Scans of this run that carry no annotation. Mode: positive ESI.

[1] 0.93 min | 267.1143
strong (>30%): 120.040
medium (5-30%): 74.009 83.998 84.033 103.011 110.028 121.044 162.982 166.055 194.976
weak (<5%): 91.010 95.015 117.013 121.001 129.065 130.024 144.972 148.055 157.977 158.065 170.027

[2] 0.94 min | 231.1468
strong (>30%): 70.013 72.029 86.049
medium (5-30%): 83.996 116.030
weak (<5%): 69.018 71.016 84.033 87.051 98.931 118.045 132.065 132.921 138.053 150.933 155.084

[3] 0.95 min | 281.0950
strong (>30%): 120.040
medium (5-30%): 87.992 91.008 98.931 103.010 116.946 121.044 136.039 166.055 175.057 200.042
weak (<5%): 70.012 84.033 107.007 110.029 119.009 130.027 131.012 134.959 144.045 146.024 152.973 172.045 176.979 182.029 188.041 194.988 235.088

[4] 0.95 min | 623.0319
strong (>30%): 477.984 540.003 623.031
medium (5-30%): 331.940 351.947 393.960 413.968 415.965 455.981 457.976 475.988 541.005 558.015
weak (<5%): 289.926

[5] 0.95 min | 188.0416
strong (>30%): 115.013 118.024 143.037 144.044 146.024
medium (5-30%): 84.032 86.049 91.006 117.018 119.026 120.967 130.028 134.021 138.983 142.028 162.022 162.985 170.030 180.999
weak (<5%): 107.009 116.021 116.945 118.987 121.951 129.924 131.011 132.066 155.026

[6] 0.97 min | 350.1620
strong (>30%): 128.068 173.098
medium (5-30%): 72.030 74.009 86.049 101.027 110.054 120.040 129.065 150.023 155.084 174.102 201.097
weak (<5%): 83.997 104.010 132.064 132.994 136.038 171.046 222.015 230.115 231.110 249.105 267.115

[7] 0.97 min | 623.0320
strong (>30%): 540.003 558.014 623.032
medium (5-30%): 289.924 331.939 351.946 393.961 413.967 415.965 455.981 475.987 477.983 541.005
weak (<5%): 333.937 457.975 478.980 559.015

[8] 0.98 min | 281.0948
strong (>30%): 98.931 120.040
medium (5-30%): 103.011 116.946 121.044 130.027 134.958 136.038 146.024 158.962 166.053 188.042 194.988
weak (<5%): 70.014 79.005 86.049 91.007 107.006 119.007 131.010 132.042 144.044 152.973 172.045 175.056 176.977 182.030 200.041

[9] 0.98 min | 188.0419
strong (>30%): 115.013 118.024 143.037 144.045 146.024
medium (5-30%): 84.033 86.048 88.993 91.008 107.006 116.018 117.017 120.966 121.996 138.981 142.029 145.047 155.025 162.021 162.984 180.999
weak (<5%): 104.992 119.026 131.035 170.031

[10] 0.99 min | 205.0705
strong (>30%): 118.024 143.037 144.045 146.025
medium (5-30%): 86.049 91.007 115.013 117.018 119.028 130.026 132.043 142.029 147.030 159.057 170.029 188.044
weak (<5%): 84.032 103.010 116.017 141.020 145.050 155.026 160.043 162.988 180.999

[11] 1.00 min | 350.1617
strong (>30%): 128.068 173.098
medium (5-30%): 72.029 74.009 86.048 101.027 129.065 150.024 174.100 201.097
weak (<5%): 83.996 104.010 110.054 120.041 132.063 132.994 136.039 155.084 249.104

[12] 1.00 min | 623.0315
strong (>30%): 477.983 540.003 623.032
medium (5-30%): 331.940 351.948 393.961 413.968 415.964 455.980 475.989 541.005 558.015
weak (<5%): 289.926 457.979 478.983

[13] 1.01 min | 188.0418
strong (>30%): 91.008 115.012 118.024 143.038
medium (5-30%): 70.014 86.049 92.010 103.010 116.018 117.014 127.017 128.017 130.027 138.982 140.977 142.030 144.044 146.024 162.021 162.984 170.028 181.000

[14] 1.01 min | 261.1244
strong (>30%): 86.049 98.931 116.945 134.960
medium (5-30%): 83.996 84.032 102.011 104.011 130.013 132.064 132.994 152.974 167.049 176.975 195.049
weak (<5%): 69.019 82.019 111.014 118.986 120.040 139.051 148.026 150.019 157.981 158.971 194.990 197.098 198.082

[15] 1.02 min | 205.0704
strong (>30%): 118.025 132.043 142.029 143.036 144.045 146.025
medium (5-30%): 86.046 91.007 115.013 117.017 119.027 130.027 145.047 147.029 155.026 159.058 162.986 170.026 180.999 188.043
weak (<5%): 102.924 116.019 118.980 120.938 120.967 138.981 140.977 163.996

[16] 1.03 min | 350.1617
strong (>30%): 128.068 173.098
medium (5-30%): 72.030 74.009 101.027 110.054 120.041 129.064 150.024 155.084 174.100
weak (<5%): 83.995 86.049 104.009 112.069 129.027 132.064 132.995 136.039 201.098 222.015

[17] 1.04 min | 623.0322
strong (>30%): 540.002 623.032
medium (5-30%): 289.925 331.940 351.948 393.960 413.968 415.963 455.982 475.988 477.983 541.004 558.015
weak (<5%): 457.974

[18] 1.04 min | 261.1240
strong (>30%): 83.997 86.049 98.931 116.945 134.959
medium (5-30%): 70.013 84.032 104.010 120.039 130.011 132.044 132.064 132.994 144.044 152.972 158.964 159.057 167.051 170.029 176.976 194.989 197.103
weak (<5%): 102.011 102.923 110.031 142.015 195.052 200.951

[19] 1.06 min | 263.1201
strong (>30%): 70.013 83.996 86.048
medium (5-30%): 69.017 71.018 87.053 98.932 102.010 116.945 120.041 130.012 132.042 132.995 134.958 144.045 159.059 160.056 162.987 167.050 170.032 197.101
weak (<5%): 132.064 142.028 148.026 150.022 152.971 180.996 263.121

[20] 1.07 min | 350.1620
strong (>30%): 128.068 173.098
medium (5-30%): 72.029 74.009 83.996 86.049 101.026 110.055 120.041 129.067 132.063 150.023 201.095 231.109
weak (<5%): 84.034 104.010 126.016 132.993 136.039 143.082 155.086 161.038 166.054 171.045 174.100 189.060 189.097 267.116

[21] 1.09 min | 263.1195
strong (>30%): 70.013 86.049
medium (5-30%): 83.996 98.931 102.010 116.946 120.042 132.044 144.045 159.058 162.985 166.055
weak (<5%): 69.017 71.015 84.033 102.924 110.028 121.045 130.010 130.028 132.991 134.959 148.027 152.971 167.047 170.032 195.051 263.117

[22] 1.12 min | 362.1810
strong (>30%): 86.049 104.989 140.035 163.043 197.101 203.076 243.112
medium (5-30%): 74.008 83.996 84.032 101.027 102.011 120.041 124.037 129.022 132.063 141.031 142.050 150.022 152.036 158.048 159.042 166.056 185.064 187.079 204.076 231.072 237.099

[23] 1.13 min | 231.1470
strong (>30%): 72.029 86.048
medium (5-30%): 70.013 116.030 132.063
weak (<5%): 73.034 74.010 83.995 87.052 132.921 150.935 181.070

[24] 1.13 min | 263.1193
strong (>30%): 70.013 86.049
medium (5-30%): 71.016 83.995 98.931 102.012 120.040 130.028 132.044 134.959 144.047 159.058 162.987 166.055 170.028 180.999 197.102
weak (<5%): 69.018 110.028 116.947 132.063 143.035 144.974 148.025 150.021 200.952 218.962 263.120

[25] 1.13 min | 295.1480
strong (>30%): 86.048 120.041 136.039 165.022
medium (5-30%): 83.997 84.033 91.008 98.931 103.010 119.010 121.043 123.005 132.922 147.008 150.934 166.026 166.056 174.938 176.959 182.053 191.944 247.085
weak (<5%): 87.994 116.945 130.021 137.041 194.970 209.959

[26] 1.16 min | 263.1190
strong (>30%): 70.013 86.049
medium (5-30%): 71.017 83.996 98.930 102.011 102.924 116.945 120.040 132.043 134.959 144.044 159.060 166.055 170.027
weak (<5%): 84.033 99.933 110.030 115.014 130.013 132.067 136.963 142.027 148.025 162.990 180.997 195.046 263.119

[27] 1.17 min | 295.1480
strong (>30%): 86.049 120.041 136.040 165.023
medium (5-30%): 84.032 91.007 93.024 98.931 102.009 110.030 116.946 119.010 121.042 123.003 129.062 130.013 132.920 147.010 150.933 166.054 174.939 176.961 182.053 191.943 194.972 203.092 275.082
weak (<5%): 137.042

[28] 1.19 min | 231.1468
strong (>30%): 72.029 86.049
medium (5-30%): 70.014 116.030 132.064
weak (<5%): 71.016 73.033 87.052 98.928 132.919 141.066 148.941 150.933

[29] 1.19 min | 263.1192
strong (>30%): 70.013 86.049
medium (5-30%): 83.997 84.030 98.930 110.029 116.945 117.949 120.041 130.012 142.028 144.045 159.059 162.987 170.029
weak (<5%): 84.999 87.052 100.932 102.011 102.925 103.011 132.043 132.996 134.957 152.978 166.053 180.997 197.099

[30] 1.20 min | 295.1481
strong (>30%): 86.049 120.041 136.039 165.023
medium (5-30%): 83.996 84.033 87.053 98.932 102.009 103.011 110.029 116.944 119.009 121.043 123.004 130.014 132.920 137.042 147.008 150.934 166.024 166.053 176.960 182.052 191.943 203.090 212.981 247.088

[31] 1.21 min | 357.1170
strong (>30%): 84.032 86.048 162.095 277.099
medium (5-30%): 70.014 98.931 102.012 110.053 120.040 129.061 130.049 160.080 163.043 177.106 178.092 180.110 181.069 186.062 188.078 189.087 203.090 206.096 225.138 227.090 245.094 249.102 278.103 321.091

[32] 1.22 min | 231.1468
strong (>30%): 72.029 86.048
medium (5-30%): 70.013 113.066 116.029 132.065 141.065 150.933
weak (<5%): 73.033 74.009 98.931 112.994 132.921

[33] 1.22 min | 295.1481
strong (>30%): 86.049 120.041 136.038 165.023
medium (5-30%): 83.997 84.033 91.008 98.930 103.010 119.009 123.004 129.063 132.921 137.044 146.021 147.007 150.934 166.054 174.939 182.051 189.045 194.974 203.091 247.084 275.083
weak (<5%): 130.015 134.958 176.956

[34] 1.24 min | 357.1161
strong (>30%): 84.032 86.050 162.095 225.136 277.099
medium (5-30%): 96.035 104.991 110.053 116.030 130.047 134.058 160.081 163.045 163.101 166.052 178.091 180.108 186.063 188.077 189.083 203.094 204.075 206.092 223.120 231.091 249.104 259.086 321.093

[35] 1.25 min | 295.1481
strong (>30%): 86.049 120.041 136.039 165.022
medium (5-30%): 84.032 91.008 98.929 103.009 116.948 119.008 121.043 123.003 132.920 137.042 146.023 147.008 150.933 152.972 166.054 182.053 189.045 191.943 192.952 194.969 203.091
weak (<5%): 70.013 83.994 131.014

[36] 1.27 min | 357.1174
strong (>30%): 84.032 162.095 225.136 277.100
medium (5-30%): 86.048 96.037 104.991 116.032 120.042 130.046 134.058 160.077 163.043 163.095 166.022 180.106 181.066 186.062 189.086 203.092 204.080 223.121 227.078 231.089 249.102 251.116 278.108 321.096

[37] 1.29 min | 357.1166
strong (>30%): 84.033 162.094 277.100
medium (5-30%): 70.013 83.997 86.049 104.988 110.057 120.041 133.048 160.079 163.044 163.096 178.094 180.074 180.109 186.062 188.079 189.084 203.094 206.090 223.119 225.135 231.095 249.102 278.102 292.970 321.092

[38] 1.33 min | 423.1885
strong (>30%): 128.069 136.039 230.115
medium (5-30%): 84.032 86.048 110.053 120.042 129.071 137.044 148.025 164.073 190.043 212.103 231.120 232.092 249.137 261.125 303.141 339.141 340.147 377.206
weak (<5%): 70.013 130.047 155.083 156.032 165.021 194.091 341.138

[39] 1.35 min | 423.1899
strong (>30%): 128.068
medium (5-30%): 84.032 86.049 120.041 129.069 136.038 148.025 212.102 230.115 261.126 303.140 339.141
weak (<5%): 83.995 87.053 130.016 138.018 164.075 190.044 194.089 213.100 231.118 249.138 257.129 304.143 311.106 360.187 377.206 389.161

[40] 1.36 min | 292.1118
strong (>30%): 120.041 146.025 188.042
medium (5-30%): 83.994 86.050 103.013 115.011 116.945 123.005 130.027 132.042 132.920 136.038 144.045 147.008 147.028 148.940 150.936 159.059 173.930 182.049 189.046 191.943 205.071 209.958
weak (<5%): 134.957 166.056 201.075

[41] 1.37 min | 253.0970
strong (>30%): 120.040 150.933
medium (5-30%): 98.932 103.011 107.009 116.947 121.046 127.961 132.921 136.041 142.917 148.938 166.054 188.897 204.921 228.919

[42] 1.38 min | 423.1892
strong (>30%): 128.068
medium (5-30%): 84.032 86.049 129.070 136.038 148.026 164.072 190.043 212.103 230.115 261.127 303.139 339.143
weak (<5%): 96.982 100.066 110.053 127.001 130.012 155.085 194.090 203.092 249.102 249.136 250.142 257.127 340.141 341.149 360.177

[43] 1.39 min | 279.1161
strong (>30%): 98.931 116.945 134.959
medium (5-30%): 70.014 91.007 120.041 136.038 152.972 158.962 176.975
weak (<5%): 107.007 117.949 119.007 129.032 130.021 194.984 219.033 234.934 252.937

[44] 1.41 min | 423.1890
strong (>30%): 128.069 136.039
medium (5-30%): 84.032 86.049 110.054 120.043 129.072 148.025 164.074 190.042 212.105 230.116 249.102 261.125 303.140 339.141
weak (<5%): 83.995 130.013 155.084 156.032 159.056 203.088 231.119 249.139 311.106 341.147 360.178 387.167

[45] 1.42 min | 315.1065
strong (>30%): 104.990 149.024
medium (5-30%): 70.013 98.931 110.029 116.946 139.994 150.027 158.064 292.969
weak (<5%): 84.033 86.048 109.982 116.030 130.026 134.960 136.039 143.038 146.024 155.050 157.060 166.052 168.050 171.123 176.958 215.114 274.959 289.091

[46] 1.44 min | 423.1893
strong (>30%): 128.069 136.039
medium (5-30%): 84.033 86.050 110.054 129.072 132.044 148.026 164.074 190.043 212.103 230.116 249.139 261.122 303.139 339.141
weak (<5%): 70.012 83.996 110.027 120.041 126.018 130.028 137.038 147.077 155.080 199.119 249.102 262.129

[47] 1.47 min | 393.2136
strong (>30%): 150.057 216.098 230.116 309.166
medium (5-30%): 84.033 86.049 112.034 114.050 116.029 120.042 136.038 148.989 154.053 159.058 164.076 180.071 182.087 198.085 210.088 212.102 217.101 231.119 231.150 292.970 307.145 339.177 355.174 357.192

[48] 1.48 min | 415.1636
strong (>30%): 120.041 166.054
medium (5-30%): 84.033 86.049 102.011 103.011 113.003 121.044 129.064 136.039 155.046 162.061 167.057 175.975 178.970 202.055 204.059 207.085 208.073 215.000 253.098 277.102 295.114 297.105 331.115 332.114 337.089 371.229

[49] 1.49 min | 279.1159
strong (>30%): 98.931 116.944 134.960
medium (5-30%): 70.013 99.934 120.041 136.039 152.973 158.966 176.981 188.041 189.046 194.990
weak (<5%): 91.007 102.924 103.011 105.026 118.025 119.008 121.042 123.008 127.009 146.027 147.026 150.936 165.022 177.018 215.119

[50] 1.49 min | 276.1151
strong (>30%): 98.930 116.945 134.960 146.025 150.934 188.042
medium (5-30%): 86.048 118.025 130.027 132.045 132.920 142.916 144.046 152.973 155.941 158.964 159.059 170.029 173.955 176.982 189.047 191.062 191.942 194.983 205.072 209.957
weak (<5%): 70.014 168.949

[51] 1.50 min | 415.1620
strong (>30%): 102.011 120.041 162.058 166.054
medium (5-30%): 83.996 91.007 121.043 129.064 132.043 138.017 149.024 167.056 168.035 196.983 204.061 207.088 214.996 231.092 235.087 244.079 245.091 249.103 253.096 264.103 277.102 285.099 295.111 331.116

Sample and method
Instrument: impact HD
Run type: medium control
Setting: growth temperature 30 C
Extract: water
Medium: DSMZ medium 830
Project: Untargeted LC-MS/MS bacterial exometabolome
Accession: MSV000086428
